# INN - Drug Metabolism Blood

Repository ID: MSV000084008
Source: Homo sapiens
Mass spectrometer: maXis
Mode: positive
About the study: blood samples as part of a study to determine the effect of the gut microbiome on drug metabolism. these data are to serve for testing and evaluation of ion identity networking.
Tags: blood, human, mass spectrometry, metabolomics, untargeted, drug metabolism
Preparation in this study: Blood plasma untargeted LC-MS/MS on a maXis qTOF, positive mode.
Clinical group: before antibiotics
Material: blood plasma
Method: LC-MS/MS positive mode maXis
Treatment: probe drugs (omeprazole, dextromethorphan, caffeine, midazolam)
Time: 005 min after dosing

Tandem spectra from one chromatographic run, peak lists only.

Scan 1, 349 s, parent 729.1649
83.050;42
121.100;47
129.049;43
181.082;39
184.075;999
185.075;86
256.912;40
306.287;35
307.297;53
324.876;40
337.270;38
339.284;104
410.226;35
411.243;52
449.278;37
460.122;40
514.074;43
543.408;44
559.065;40
569.115;39
581.070;40
587.529;58
596.145;38
619.464;39
622.497;37
624.567;35
641.218;44
646.104;37
663.116;61
669.142;45
685.426;138
686.439;59
693.155;72
695.190;35
707.115;56
713.136;39

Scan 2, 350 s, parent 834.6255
124.999;52
184.074;999
185.077;96
627.521;61
649.528;61
650.521;77
770.002;28
772.485;20
773.521;64
777.580;27
815.041;22
831.604;21
832.581;217

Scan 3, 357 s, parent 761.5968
184.074;999
185.077;95
758.568;132
759.576;64
761.587;158

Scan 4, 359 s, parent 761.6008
184.075;999
185.078;50
758.572;93
759.570;64
761.590;146

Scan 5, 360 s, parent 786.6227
146.982;29
184.074;999
185.078;58
599.495;41
723.498;28
782.562;98
783.572;99
784.582;312

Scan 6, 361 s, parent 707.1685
75.047;35
162.908;31
184.073;80
201.076;35
207.208;26
216.921;28
223.064;74
226.951;28
243.954;41
285.812;32
302.124;28
355.083;39
356.060;45
357.069;39
361.024;45
369.353;30
372.032;26
372.097;37
373.085;36
373.103;39
431.085;66
446.124;43
448.122;37
457.697;45
465.216;33
526.722;28
541.084;31
543.147;26
543.202;29
551.327;27
552.868;29
563.544;28
617.391;31
652.150;45
660.250;29
707.168;999

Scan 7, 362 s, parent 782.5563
125.001;26
146.981;48
184.074;999
185.078;71
577.519;29
599.498;44
600.500;25
721.485;39
723.491;74
724.501;26
780.552;143
782.567;265

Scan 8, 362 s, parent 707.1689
140.068;24
185.078;23
218.926;20
223.065;39
281.052;61
284.817;20
298.990;21
299.053;21
328.802;20
341.020;31
344.038;24
346.794;41
355.069;52
356.072;34
358.062;26
359.054;26
360.049;26
361.025;27
371.108;36
372.100;32
373.101;52
387.925;23
400.279;22
421.984;20
431.087;45
437.023;25
446.122;57
447.110;37
470.654;21
643.687;32
645.224;22
663.476;44
663.797;21
693.134;21
703.747;27
707.169;999

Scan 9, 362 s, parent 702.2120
185.074;79
218.920;84
219.214;100
223.067;511
224.065;100
226.952;79
268.974;103
281.053;325
297.088;186
299.067;98
339.047;93
341.023;227
342.780;110
355.069;999
356.077;201
357.063;141
358.942;196
359.027;239
371.097;198
372.104;260
373.097;165
421.113;100
429.097;356
430.087;208
431.083;115
445.128;339
446.125;143
446.363;93
482.803;84
493.394;103
493.835;81
533.420;93
534.429;96
559.515;167
560.518;103
665.188;103

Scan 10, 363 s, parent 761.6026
184.074;999
185.077;31
758.568;76
759.570;43

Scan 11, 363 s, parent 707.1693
140.974;24
147.063;35
184.078;78
184.886;27
208.883;31
223.070;30
225.044;28
267.014;34
281.053;31
287.269;27
297.084;70
336.230;24
352.797;27
357.071;47
358.066;24
359.042;34
369.795;30
371.101;64
372.095;26
373.150;25
431.081;28
447.118;36
469.800;57
493.780;24
551.337;25
607.210;40
607.391;24
625.267;25
647.563;24
663.451;54
663.585;32
675.438;27
693.572;36
704.564;34
705.426;24
707.169;999

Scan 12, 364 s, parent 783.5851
146.984;69
184.075;999
185.077;44
577.518;38
599.494;60
721.482;35
723.497;51
724.499;28
780.548;82
781.553;46

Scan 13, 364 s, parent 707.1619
124.088;47
142.942;62
183.094;50
190.905;81
223.064;41
225.050;88
280.907;68
281.053;54
288.241;44
331.969;51
355.084;44
359.069;48
361.031;78
365.269;45
372.104;40
373.108;44
382.272;40
399.181;45
431.086;40
445.111;55
463.242;44
471.252;43
480.693;89
491.284;51
502.655;51
559.508;44
563.556;45
567.443;54
567.636;43
570.321;57
607.393;40
641.370;43
656.514;58
704.570;48
705.556;58
707.169;999

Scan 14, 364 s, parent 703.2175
168.103;227
181.090;205
207.032;276
209.078;227
220.862;298
223.064;567
224.063;241
247.165;205
262.829;241
281.049;361
291.918;191
298.081;453
299.068;227
341.023;496
355.072;999
356.073;283
362.031;369
369.354;213
369.797;269
372.102;482
373.106;531
375.060;241
381.290;340
392.992;220
432.897;255
445.123;623
446.115;411
446.693;213
467.121;220
560.204;276
561.531;191
586.448;234
648.605;326
663.454;383
675.932;234
701.492;262

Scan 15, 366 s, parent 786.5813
184.075;999
185.078;75
599.500;20
723.498;31
724.508;24
782.559;141
783.571;95
784.580;292

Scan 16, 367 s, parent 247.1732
124.008;41
124.088;999
125.055;23
125.089;229
148.087;128
166.117;35
189.113;51
206.142;41
212.885;42

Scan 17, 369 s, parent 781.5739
146.983;53
184.074;999
185.079;82
219.176;31
577.522;29
597.491;30
599.506;35
600.509;28
721.479;55
722.482;20
723.499;63
724.498;39

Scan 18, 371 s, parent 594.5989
80.946;45
127.110;57
162.911;62
184.892;53
187.148;83
190.969;70
191.901;55
206.109;64
242.837;36
282.288;59
285.139;34
290.956;76
297.170;40
309.324;233
309.351;87
310.310;999
327.336;174
329.351;117
337.246;76
342.767;36
352.802;45
357.035;51
414.341;57
430.749;68
433.302;66
437.018;55
445.414;64
456.349;51
460.756;57
533.463;47
535.328;64
547.346;95
551.522;76
591.977;53

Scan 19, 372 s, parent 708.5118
158.961;196
190.903;113
196.994;70
259.245;129
321.099;83
327.080;110
335.148;100
336.211;103
350.806;76
376.053;103
383.333;76
398.318;159
410.871;73
434.869;76
439.198;382
456.717;120
459.137;90
480.810;103
495.271;465
496.263;96
496.968;116
517.953;103
551.258;83
551.332;285
553.324;153
567.926;96
595.915;116
607.392;561
608.382;226
642.322;83
663.456;999
664.456;730
665.462;166
701.679;80
706.903;166
708.511;421

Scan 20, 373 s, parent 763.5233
101.073;23
184.075;999
185.079;79
760.587;353
761.586;201

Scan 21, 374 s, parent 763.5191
101.072;66
184.075;999
185.078;53
759.568;20
760.586;283
761.585;202

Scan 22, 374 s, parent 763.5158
101.072;128
184.075;999
185.077;74
759.573;32
760.587;588
761.589;313

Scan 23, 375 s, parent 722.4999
175.034;22
215.256;26
285.872;25
349.149;30
361.279;80
364.258;26
385.190;22
389.903;22
419.883;21
438.325;20
458.934;22
478.330;21
495.214;25
495.265;38
496.270;46
511.364;25
551.335;66
552.336;46
605.804;23
607.340;22
607.385;94
608.403;77
643.436;22
662.547;27
663.449;132
664.459;89
665.468;35
685.440;999
686.311;39
686.440;437
687.443;60

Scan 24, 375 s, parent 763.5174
101.071;114
184.074;999
185.078;54
760.586;402
761.590;234

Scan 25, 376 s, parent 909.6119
124.088;209
125.089;52
146.983;41
196.866;44
206.146;104
220.893;36
232.105;41
247.169;999
248.169;147
250.008;36
305.982;82
306.016;49
306.978;97
314.997;47
339.090;40
356.299;59
401.739;66
402.828;44
506.349;37
546.660;40
607.387;38
611.705;41
656.395;43
662.634;41
685.346;36
685.435;100
686.431;51
687.420;45
742.583;36
781.541;38
865.305;151
866.265;38
884.297;47
906.496;49
907.495;62
907.666;36

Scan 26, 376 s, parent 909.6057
124.053;41
124.087;410
184.076;106
190.898;41
206.055;49
242.006;65
242.848;49
244.227;46
247.166;999
248.168;297
266.999;41
303.128;41
305.990;98
320.864;49
390.368;44
408.321;60
435.341;44
451.320;54
465.238;54
490.736;42
526.339;51
530.710;49
571.639;51
586.538;46
606.253;49
648.588;46
662.559;44
685.276;55
685.380;44
685.435;171
686.426;95
693.171;46
772.559;49
878.026;54
904.254;55
906.480;78

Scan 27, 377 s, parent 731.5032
125.001;53
130.089;53
184.073;955
185.073;55
190.901;89
237.081;66
242.930;43
257.014;48
280.997;41
310.858;57
317.861;55
323.106;57
358.018;53
400.724;61
425.733;45
435.892;50
464.296;52
477.314;62
477.401;53
518.883;160
520.772;43
522.884;50
551.249;39
587.529;46
603.479;48
634.070;64
649.269;59
686.441;951
687.355;64
687.444;999
687.532;61
688.441;190
693.132;46
727.224;62
728.594;48
729.479;66

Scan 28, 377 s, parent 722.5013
184.075;20
551.330;34
607.387;63
663.451;108
664.460;49
665.448;26
685.347;29
685.434;999
686.438;331
687.438;26

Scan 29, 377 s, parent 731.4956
184.074;653
185.080;157
235.915;80
278.811;47
287.038;47
359.220;65
361.386;51
395.087;56
428.701;52
438.740;49
482.881;56
511.127;85
569.019;49
591.097;51
604.741;58
607.386;47
610.509;71
632.932;58
656.522;72
661.543;47
685.423;78
685.464;74
686.377;54
686.438;762
687.165;51
687.441;999
688.444;208
689.274;67
690.887;54
708.121;52
727.462;80
728.509;101
728.554;51
729.531;47
729.573;54
731.489;58

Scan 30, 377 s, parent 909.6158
124.088;214
202.040;49
227.214;47
245.104;45
246.108;74
247.168;999
248.171;212
305.984;61
336.900;61
342.785;57
387.263;59
425.853;55
468.986;45
470.728;64
507.240;74
561.341;62
570.702;62
577.514;61
577.608;62
590.288;47
621.685;51
647.573;57
685.448;85
686.378;45
686.754;49
723.474;95
754.601;57
765.366;47
782.561;62
783.568;57
827.811;45
832.302;59
840.079;51
867.323;70
868.293;87
906.513;91

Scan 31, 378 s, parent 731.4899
80.945;47
115.966;56
184.073;494
185.080;41
199.085;44
284.811;44
309.240;36
338.281;95
339.290;52
373.930;33
393.306;44
406.916;57
409.057;43
428.152;39
428.739;37
437.184;40
507.705;53
551.327;44
561.453;43
630.159;33
652.539;41
663.426;35
665.471;35
669.142;40
682.099;45
683.092;37
685.436;116
686.436;860
687.083;36
687.359;77
687.444;999
688.447;276
690.903;51
706.532;47
728.566;49
731.495;33

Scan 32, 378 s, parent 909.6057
124.066;48
124.088;406
140.905;46
162.906;68
184.077;68
189.112;116
247.168;999
248.170;162
249.175;46
251.125;46
264.244;57
283.022;75
291.156;62
297.168;57
305.943;61
409.906;46
479.688;66
482.160;48
482.779;57
562.605;44
570.726;72
579.410;51
615.593;53
636.436;51
685.442;299
686.413;73
743.587;50
794.497;53
847.534;50
865.292;51
866.295;48
868.287;57
869.263;48
888.369;46
906.503;86
907.522;83

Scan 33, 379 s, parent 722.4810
361.274;23
439.200;20
495.263;64
551.328;31
607.397;64
608.389;25
663.454;149
664.463;73
685.436;999
686.438;303
719.574;22

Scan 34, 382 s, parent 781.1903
124.089;92
146.982;60
163.015;34
184.074;999
185.077;79
186.081;33
191.002;41
223.063;131
293.882;32
306.896;50
355.070;41
356.077;42
357.072;56
361.262;37
371.100;128
372.116;58
377.891;35
387.291;44
447.812;34
448.051;39
504.107;35
506.111;33
552.643;32
576.513;59
577.513;56
578.516;55
579.524;46
599.507;133
600.517;69
607.431;40
721.484;58
723.498;132
724.496;89
779.527;39
779.615;32
781.189;819

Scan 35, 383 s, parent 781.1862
124.082;41
140.070;26
146.981;69
169.047;28
184.075;999
185.078;32
223.065;38
268.004;29
284.830;29
285.016;48
285.808;26
297.084;52
299.071;43
344.906;26
355.067;59
356.074;58
357.063;70
371.092;65
372.106;30
373.106;98
416.034;34
430.088;48
445.125;39
446.720;36
447.118;47
504.109;43
528.352;28
597.486;47
599.506;85
600.498;71
721.475;49
723.488;146
724.500;93
775.910;32
777.565;31
781.183;835

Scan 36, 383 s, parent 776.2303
110.071;88
111.094;69
184.074;999
185.080;66
207.044;109
224.065;109
266.993;122
267.999;129
281.048;148
283.049;67
296.922;66
299.060;66
299.125;67
304.779;77
307.303;66
320.251;66
342.017;97
355.070;272
356.067;184
358.048;67
359.031;112
362.270;67
371.102;425
372.099;142
373.099;247
416.311;73
420.339;81
424.764;66
429.094;201
445.121;245
503.110;124
504.090;82
670.003;67
743.573;90
772.544;133
773.577;82

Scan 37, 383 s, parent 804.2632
104.042;102
126.976;90
146.982;178
158.966;105
164.009;120
184.072;999
195.072;126
297.089;93
308.063;78
323.940;75
369.022;135
405.018;78
405.844;78
480.691;108
603.522;105
614.903;78
625.522;96
625.616;96
626.519;150
633.483;75
638.461;87
664.326;147
665.500;72
666.321;105
685.441;90
691.267;84
704.921;84
723.512;90
744.468;75
747.508;117
748.466;96
749.477;102
750.532;75
765.414;75
802.524;75
804.254;147

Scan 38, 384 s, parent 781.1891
125.000;48
146.984;93
184.073;999
225.045;40
267.997;40
299.065;42
300.064;39
340.807;30
355.067;49
356.067;42
357.067;47
371.104;67
372.041;27
372.105;50
373.099;91
374.089;39
375.079;30
429.093;32
430.095;41
431.092;33
445.121;54
446.112;38
447.120;46
503.106;30
547.686;30
576.507;29
577.514;40
598.492;37
599.502;107
600.519;51
604.611;30
721.435;30
723.492;188
724.478;68
777.527;27
781.185;878

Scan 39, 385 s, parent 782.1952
96.920;26
116.108;20
118.122;26
124.087;29
124.999;25
146.983;53
154.917;24
159.834;21
184.074;999
185.078;44
190.900;20
208.891;20
305.939;22
342.017;26
373.116;54
393.802;21
437.745;25
447.116;34
462.340;25
544.719;24
549.322;21
551.305;32
560.514;27
577.523;52
578.530;39
599.504;77
600.938;33
721.473;64
723.493;49
723.512;53
724.509;79
725.521;22
741.057;21
780.345;26
780.547;155
782.190;270

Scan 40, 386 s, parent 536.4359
80.948;365
81.069;447
82.944;197
107.969;177
121.103;235
158.966;167
159.115;140
171.121;202
173.129;217
183.120;187
187.154;232
190.904;465
195.118;145
196.879;157
198.142;152
198.862;470
203.056;202
206.898;167
208.892;365
226.950;145
239.181;162
251.182;167
267.214;220
269.228;355
270.233;190
281.298;999
282.281;385
284.817;172
299.307;957
300.309;257
375.321;190
376.302;157
444.382;272
489.806;277
533.451;162
536.440;392
